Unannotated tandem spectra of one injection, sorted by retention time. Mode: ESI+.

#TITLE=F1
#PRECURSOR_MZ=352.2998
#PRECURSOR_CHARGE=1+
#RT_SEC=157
  Peak m/z Height [%]
   322.034        100
   117.011         88
   147.021         53
   118.014         48
   148.025         33
   175.017         25
   325.138         23
   177.032         23
   298.758         22
   126.142         19
   112.937         19
   281.043         18

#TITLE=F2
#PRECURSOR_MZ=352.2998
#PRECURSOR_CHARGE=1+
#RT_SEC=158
  Peak m/z Height [%]
   335.214        100
   334.388         73
   268.308         22
   296.157         17
   147.019         17
   322.229         15
   259.244         12
   282.210         11
   293.258         11
   323.865         10
   316.183         10
   289.307          9
   224.093          9
   123.069          9
   210.248          8
   204.831          8
   131.059          7
   166.086          7

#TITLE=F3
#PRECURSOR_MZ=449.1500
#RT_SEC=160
  Peak m/z Height [%]
   393.089        100
   337.026         25
   449.151         24
   260.995          8

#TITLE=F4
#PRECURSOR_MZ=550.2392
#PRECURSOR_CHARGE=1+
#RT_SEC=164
  Peak m/z Height [%]
   532.645        100
   463.072         41
   505.538         31
   449.271         26
   506.355         21
   221.100         15
   528.104         11
   448.427         11
   428.077         10
   433.694         10
   465.092          9
   490.046          9
   295.950          8
   457.176          8
   518.092          8
   297.094          8
   522.210          8
   461.033          7

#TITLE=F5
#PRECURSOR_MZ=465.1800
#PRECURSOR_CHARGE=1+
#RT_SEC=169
  Peak m/z Height [%]
   409.111        100
   465.173         86
   277.015         25
   408.108         24
   353.047         16
   275.011         13
   276.013         12
   352.045          6

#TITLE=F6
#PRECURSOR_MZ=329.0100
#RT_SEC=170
  Peak m/z Height [%]
    98.985        100
   174.993         13
   176.990          7
   158.155          6

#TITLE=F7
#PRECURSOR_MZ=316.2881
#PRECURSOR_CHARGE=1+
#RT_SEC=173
  Peak m/z Height [%]
   298.267        100
   284.041         73
   299.297         24
   307.846         13
   280.276         12
   256.091         11
   276.129          6
   245.156          5

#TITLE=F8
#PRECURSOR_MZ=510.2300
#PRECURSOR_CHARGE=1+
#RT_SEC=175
  Peak m/z Height [%]
   465.212        100
   492.132         60
   501.557         20
   454.296         20
   493.193         17
   474.040         14
   447.332         11
   463.673         10
   478.495          9
   452.949          9
   464.338          8
   337.884          8
   481.298          8
   203.091          7
   452.179          6
   482.567          6
   460.295          6
   283.202          6

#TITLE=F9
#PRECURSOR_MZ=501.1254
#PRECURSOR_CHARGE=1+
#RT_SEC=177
  Peak m/z Height [%]
   483.039        100
   484.370         71
   429.163         35
   456.377         30
   479.437         29
   437.157         25
   281.212         21
   404.929         20
   300.989         19
   441.343         18
   435.679         15
   442.186         15
   439.109         12
   205.181         12
   404.018         12
   415.975         11
   286.306         10
   473.454          9

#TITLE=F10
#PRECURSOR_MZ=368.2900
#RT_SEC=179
  Peak m/z Height [%]
   350.141        100
   351.354         91
   197.980         32
   292.233         20
   323.324         18
   181.006         18
   287.233         15
   327.267         15
   310.145         14
   354.154         12
   281.192         11
   279.143         10
   334.243         10
   267.092          9
   251.297          9
   283.766          8
   276.009          7
    87.062          7

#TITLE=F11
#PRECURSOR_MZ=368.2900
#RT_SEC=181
  Peak m/z Height [%]
   350.238        100
   351.078         53
   326.937         34
   323.280         28
   305.068         16
   287.201         16
   324.975         15
   332.245         10
   341.143          9
   185.172          9
   304.016          9
   332.949          8
   198.182          8
   227.200          8
   290.202          6
   233.183          6
   309.366          5
   307.210          5

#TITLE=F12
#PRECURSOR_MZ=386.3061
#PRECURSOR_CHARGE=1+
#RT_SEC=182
  Peak m/z Height [%]
   323.255        100
   276.209         30
   369.226         27
   341.211         25
   305.172         21
   331.099         14
   368.320         13
   292.237         13
   255.125         11
   294.271          9
   322.378          6
   218.869          5
   186.076          5
   327.025          5
   308.994          4

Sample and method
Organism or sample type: Mus musculus
MS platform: LTQ Orbitrap Velos
Preparation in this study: Lipid extraction from about 2x10^5 dendritic cells; LC-MS in positive ion mode on an LTQ Orbitrap Velos.
Sample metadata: time: 12 h; method: lipidomics, positive mode, LTQ Orbitrap Velos; material: dendritic cells; treatment: mock inoculum
Dataset: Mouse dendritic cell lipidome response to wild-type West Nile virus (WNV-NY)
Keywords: omics, proteomics, West Nile virus
